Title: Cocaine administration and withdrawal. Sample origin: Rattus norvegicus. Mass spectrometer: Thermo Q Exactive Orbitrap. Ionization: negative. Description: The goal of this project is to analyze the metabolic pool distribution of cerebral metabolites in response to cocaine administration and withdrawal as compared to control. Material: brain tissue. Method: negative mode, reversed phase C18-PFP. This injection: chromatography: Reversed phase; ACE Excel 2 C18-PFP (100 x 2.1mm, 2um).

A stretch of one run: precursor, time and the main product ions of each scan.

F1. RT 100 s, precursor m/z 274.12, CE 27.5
173.01  11, 230.04  100

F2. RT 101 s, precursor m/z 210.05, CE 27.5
192.00  100

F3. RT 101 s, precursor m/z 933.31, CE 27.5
743.37  7, 744.39  2, 761.32  2, 841.25  3, 897.24  4, 898.37  4, 915.32  100, 916.27  37

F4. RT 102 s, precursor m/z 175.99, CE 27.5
129.07  1, 146.93  1, 148.01  7, 156.98  1, 175.96  100

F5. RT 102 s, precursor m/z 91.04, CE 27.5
58.92  5, 61.06  1, 70.90  8, 89.04  3, 90.86  100

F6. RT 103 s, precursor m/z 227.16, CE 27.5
183.09  100, 184.08  8

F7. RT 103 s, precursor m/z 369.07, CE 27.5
169.14  10, 181.08  19, 199.07  58, 202.04  63, 211.01  9, 242.99  64, 249.07  17, 261.06  45, 271.22  21, 279.09  20, 296.08  10, 307.08  5, 309.08  6, 352.01  100

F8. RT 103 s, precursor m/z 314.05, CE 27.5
270.07  100

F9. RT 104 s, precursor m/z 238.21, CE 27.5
194.02  100, 195.01  17

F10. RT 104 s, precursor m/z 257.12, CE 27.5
99.98  10, 124.09  12, 125.00  100, 129.93  5, 137.10  4, 139.15  10, 167.10  21, 194.11  12, 196.07  26, 201.20  6, 212.17  5, 214.01  21, 238.12  24, 240.12  68

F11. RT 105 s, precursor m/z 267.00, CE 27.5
135.12  2, 150.90  100, 152.01  5, 176.91  4, 204.87  2, 222.10  2, 223.02  4, 240.10  3

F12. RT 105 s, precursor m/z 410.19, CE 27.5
229.09  4, 272.94  9, 290.02  100, 349.21  5, 375.15  2, 392.31  31, 393.06  72, 394.17  3

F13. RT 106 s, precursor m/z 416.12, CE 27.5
125.01  100, 126.02  5, 158.00  4, 175.99  8, 218.14  5, 223.02  6, 230.10  29, 230.91  4, 290.13  22, 291.10  4, 373.10  30, 374.10  32, 375.27  4, 399.12  13

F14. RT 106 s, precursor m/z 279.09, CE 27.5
133.95  2, 143.91  4, 159.94  100, 234.98  6, 260.99  7

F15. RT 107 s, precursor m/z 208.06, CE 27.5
108.92  100, 110.00  5, 165.97  22, 208.02  22

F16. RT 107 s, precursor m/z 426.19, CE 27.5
134.96  100, 136.09  3, 157.97  14, 164.93  5, 175.90  6, 218.08  10, 230.07  25, 282.87  6, 290.04  51, 291.07  8, 347.17  7, 381.30  3, 384.05  10, 408.09  3

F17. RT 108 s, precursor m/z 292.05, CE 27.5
101.00  5, 130.04  16, 160.94  8, 172.13  6, 201.96  100, 214.04  3, 232.01  9, 244.15  41, 273.99  10

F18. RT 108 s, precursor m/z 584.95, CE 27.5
202.06  16, 214.08  2, 244.09  6, 292.05  100

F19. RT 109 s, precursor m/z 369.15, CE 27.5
158.02  3, 169.07  7, 181.04  9, 199.08  39, 201.99  32, 211.08  7, 242.95  30, 249.06  10, 261.00  25, 271.03  10, 279.10  11, 296.04  5, 341.15  3, 352.05  100

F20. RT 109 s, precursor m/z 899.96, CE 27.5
427.25  14, 517.11  27, 607.07  100

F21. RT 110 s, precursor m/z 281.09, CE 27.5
134.98  100, 136.01  5, 191.00  6, 201.03  3, 249.08  7, 263.05  5

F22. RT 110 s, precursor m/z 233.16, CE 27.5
80.90  3, 96.88  2, 152.98  100, 153.97  5

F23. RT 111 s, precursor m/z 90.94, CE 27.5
59.01  6, 70.93  9, 88.95  4, 90.93  100

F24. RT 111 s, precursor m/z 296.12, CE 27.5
132.95  9, 149.96  100, 151.00  6, 191.00  4, 205.97  13, 263.97  7, 278.03  4

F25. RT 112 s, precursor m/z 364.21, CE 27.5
217.09  3, 277.11  100, 278.14  9

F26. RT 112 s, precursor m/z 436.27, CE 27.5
274.08  11, 275.24  2, 302.08  4, 316.17  6, 346.06  100, 347.09  15, 358.14  3, 376.10  11, 377.25  3, 392.11  3, 400.24  4, 417.22  5, 418.22  16, 419.22  3

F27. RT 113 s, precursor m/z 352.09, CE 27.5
308.02  100, 309.09  5, 334.11  4

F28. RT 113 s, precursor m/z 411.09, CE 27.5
127.94  100, 133.93  86, 134.96  2, 275.87  3, 281.97  21, 365.88  2, 392.08  5, 393.51  2

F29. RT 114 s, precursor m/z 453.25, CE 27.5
184.09  2, 187.18  3, 195.11  2, 213.04  5, 221.03  9, 231.06  100, 232.03  9, 267.23  2, 303.30  8, 321.23  4, 337.12  9, 343.21  5, 434.15  7, 435.14  9

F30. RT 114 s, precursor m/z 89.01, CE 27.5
87.92  6, 88.92  100

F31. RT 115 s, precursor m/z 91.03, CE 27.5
59.03  6, 71.01  9, 88.97  4, 90.99  100

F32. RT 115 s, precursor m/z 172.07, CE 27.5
154.02  100, 171.97  37

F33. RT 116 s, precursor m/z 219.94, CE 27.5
127.96  35, 128.98  2, 147.93  6, 171.98  100, 175.15  12, 175.96  18

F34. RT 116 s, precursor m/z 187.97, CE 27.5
100.09  8, 116.10  25, 126.00  5, 143.34  10, 144.11  100, 169.89  4, 188.10  11

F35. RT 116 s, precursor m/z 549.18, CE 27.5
190.09  32, 192.09  14, 196.07  20, 238.10  6, 309.10  5, 310.09  26, 343.26  12, 352.02  55, 353.16  10, 354.17  52, 358.06  81, 375.13  7, 383.22  7, 387.04  100

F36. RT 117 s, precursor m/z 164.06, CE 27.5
147.16  100, 163.94  41

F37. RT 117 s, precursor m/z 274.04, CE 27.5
191.97  6, 194.09  100, 195.11  4

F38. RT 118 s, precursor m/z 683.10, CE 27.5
353.20  18, 518.05  100

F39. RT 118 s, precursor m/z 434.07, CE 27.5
192.05  28, 193.17  3, 240.95  100, 242.09  6, 354.05  58, 355.21  10

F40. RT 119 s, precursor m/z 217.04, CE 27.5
79.90  7, 80.79  17, 97.00  3, 136.98  100, 138.03  9, 216.99  8

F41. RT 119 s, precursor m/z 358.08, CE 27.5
167.02  100, 168.03  5, 244.10  4, 313.01  4, 314.06  2, 315.14  15, 316.02  3

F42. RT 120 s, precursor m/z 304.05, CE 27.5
222.08  21, 223.36  5, 224.05  100, 225.17  12

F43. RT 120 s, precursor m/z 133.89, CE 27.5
114.82  2, 134.07  100

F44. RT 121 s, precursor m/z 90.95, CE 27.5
58.88  7, 71.00  10, 88.91  4, 90.91  100

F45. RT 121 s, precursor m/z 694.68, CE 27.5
499.12  3, 560.90  3, 561.66  5, 573.92  4, 583.01  51, 583.90  15, 663.57  29, 664.60  5, 670.61  12, 671.44  4, 676.56  30, 677.56  5, 685.40  100, 686.40  4

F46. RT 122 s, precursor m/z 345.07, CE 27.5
263.14  17, 265.06  100, 266.12  12

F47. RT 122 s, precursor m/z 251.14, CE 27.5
221.05  100, 222.04  10, 233.02  3

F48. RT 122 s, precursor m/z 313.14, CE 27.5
231.18  2, 233.04  100, 234.14  13, 268.01  23, 269.12  4, 270.17  3

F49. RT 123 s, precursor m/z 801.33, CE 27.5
383.08  31, 621.30  31, 654.38  32, 688.94  25, 689.96  30, 702.34  25, 703.78  35, 710.63  37, 741.68  41, 756.49  31, 769.05  36, 781.99  100, 783.03  96, 784.28  49

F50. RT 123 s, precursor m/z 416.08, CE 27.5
179.06  3, 206.05  6, 222.99  19, 234.95  3, 292.08  100, 310.07  2, 336.09  57, 354.05  9, 355.12  3, 371.95  13, 381.19  7, 397.94  23, 399.12  43

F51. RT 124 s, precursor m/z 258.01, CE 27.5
80.89  7, 178.03  100, 179.03  8

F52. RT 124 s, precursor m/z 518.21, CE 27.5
194.00  100, 195.00  3

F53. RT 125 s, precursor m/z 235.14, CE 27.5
74.05  9, 159.95  100, 160.98  9, 191.04  54, 192.02  7

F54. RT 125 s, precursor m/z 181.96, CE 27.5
137.97  100, 139.07  4

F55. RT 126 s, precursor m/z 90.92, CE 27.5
58.96  8, 70.90  8, 88.95  6, 90.88  100

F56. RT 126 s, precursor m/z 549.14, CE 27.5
190.04  20, 192.10  15, 196.03  17, 284.17  10, 310.07  10, 326.08  25, 327.13  13, 343.26  24, 352.04  40, 353.14  15, 354.09  88, 358.05  100, 359.18  14, 386.99  75

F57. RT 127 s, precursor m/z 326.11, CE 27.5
161.07  3, 163.99  17, 206.11  3, 235.98  100, 248.15  2, 266.10  7, 278.10  52, 308.08  5

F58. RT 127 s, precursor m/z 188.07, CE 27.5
144.09  100

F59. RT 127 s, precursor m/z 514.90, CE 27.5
143.96  3, 163.98  5, 187.99  100, 236.04  13, 278.13  4, 326.07  74

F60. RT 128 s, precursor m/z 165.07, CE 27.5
147.02  100, 148.03  3, 165.02  17

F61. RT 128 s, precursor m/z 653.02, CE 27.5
236.05  16, 278.13  13, 326.10  100, 563.27  3

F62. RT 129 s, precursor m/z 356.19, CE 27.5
194.20  100

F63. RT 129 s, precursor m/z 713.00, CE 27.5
356.09  100

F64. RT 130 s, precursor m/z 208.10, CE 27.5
118.98  4, 120.06  20, 121.05  8, 145.03  4, 146.03  8, 164.02  100, 189.02  4, 190.03  6, 190.97  2

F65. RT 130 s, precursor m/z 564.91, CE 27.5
194.03  6, 356.09  100

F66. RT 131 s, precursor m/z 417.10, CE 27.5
207.10  4, 208.22  100

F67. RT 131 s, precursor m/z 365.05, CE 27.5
203.07  21, 245.15  2, 275.01  100, 287.17  3, 305.07  9, 317.01  32, 347.06  4

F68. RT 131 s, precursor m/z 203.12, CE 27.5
115.97  30, 142.02  13, 158.02  20, 159.06  100, 160.07  5, 173.08  3, 185.92  38

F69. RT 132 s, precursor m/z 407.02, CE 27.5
203.19  100

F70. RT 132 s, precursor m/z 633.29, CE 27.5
429.21  100, 430.17  32

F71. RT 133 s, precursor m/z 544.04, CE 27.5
202.98  100

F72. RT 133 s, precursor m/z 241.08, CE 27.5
197.09  100, 198.10  5

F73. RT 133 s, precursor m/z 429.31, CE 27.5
167.01  5, 203.00  26, 204.09  3, 225.02  100, 226.12  13, 298.04  42, 299.14  13, 304.03  3, 339.24  4, 399.37  3, 400.12  20, 401.09  8, 411.16  2, 412.13  4

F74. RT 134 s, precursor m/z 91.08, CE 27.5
58.95  6, 61.02  1, 70.94  8, 89.00  5, 90.83  100

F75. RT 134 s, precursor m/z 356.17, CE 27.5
194.17  100

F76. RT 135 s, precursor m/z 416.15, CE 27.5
223.10  2, 373.22  5, 399.03  100

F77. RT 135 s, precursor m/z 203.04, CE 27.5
115.93  21, 142.03  6, 157.93  2, 158.92  100, 159.97  7, 173.03  2, 185.24  4, 186.09  10, 202.99  2

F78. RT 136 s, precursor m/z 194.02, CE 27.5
122.19  10, 122.95  100, 124.01  6, 134.02  2, 134.90  27, 136.04  2, 147.98  2, 148.97  3, 151.34  2, 193.97  63

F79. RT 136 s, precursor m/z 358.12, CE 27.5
122.02  100, 194.10  10, 195.11  15, 315.06  4

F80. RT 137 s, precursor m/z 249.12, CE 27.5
74.02  2, 113.02  4, 130.98  100, 174.03  8, 205.06  3

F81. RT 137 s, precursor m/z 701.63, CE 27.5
426.27  2, 558.90  3, 567.90  3, 568.69  6, 580.91  4, 590.10  69, 590.89  12, 670.67  28, 671.47  7, 677.66  15, 683.25  14, 683.88  19, 684.52  4, 692.52  100

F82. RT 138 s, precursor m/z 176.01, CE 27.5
133.05  1, 148.02  5, 148.98  1, 157.00  1, 175.96  100

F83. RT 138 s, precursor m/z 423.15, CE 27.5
217.06  100, 218.12  10, 260.92  7, 379.10  35, 380.09  5

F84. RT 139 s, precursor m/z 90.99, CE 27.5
59.02  6, 70.90  10, 88.96  5, 90.94  100

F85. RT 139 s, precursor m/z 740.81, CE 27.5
503.02  57, 516.38  36, 628.32  47, 678.85  52, 681.59  44, 695.92  45, 697.42  64, 708.51  38, 710.17  56, 717.75  49, 718.75  55, 721.86  100, 723.23  39, 724.22  83

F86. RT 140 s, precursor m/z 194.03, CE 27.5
122.04  6, 122.93  94, 134.96  18, 151.97  2, 194.05  100

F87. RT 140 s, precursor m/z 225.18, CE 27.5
80.99  18, 82.92  100, 84.14  3, 125.07  11, 129.94  3, 143.10  28, 181.02  4, 197.02  2, 203.63  3, 207.22  70, 208.21  6, 209.08  5

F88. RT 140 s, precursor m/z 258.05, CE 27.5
178.07  5, 199.05  100, 240.11  5

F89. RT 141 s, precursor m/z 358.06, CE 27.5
121.92  100, 339.29  2, 340.13  3

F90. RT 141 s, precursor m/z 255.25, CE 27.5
140.91  16, 143.14  23, 162.03  29, 184.13  20, 210.46  50, 211.24  49, 212.13  40, 213.05  46, 236.28  37, 237.11  67, 238.01  52, 239.16  19, 246.71  41, 255.27  100

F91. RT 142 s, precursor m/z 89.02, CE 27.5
88.94  100
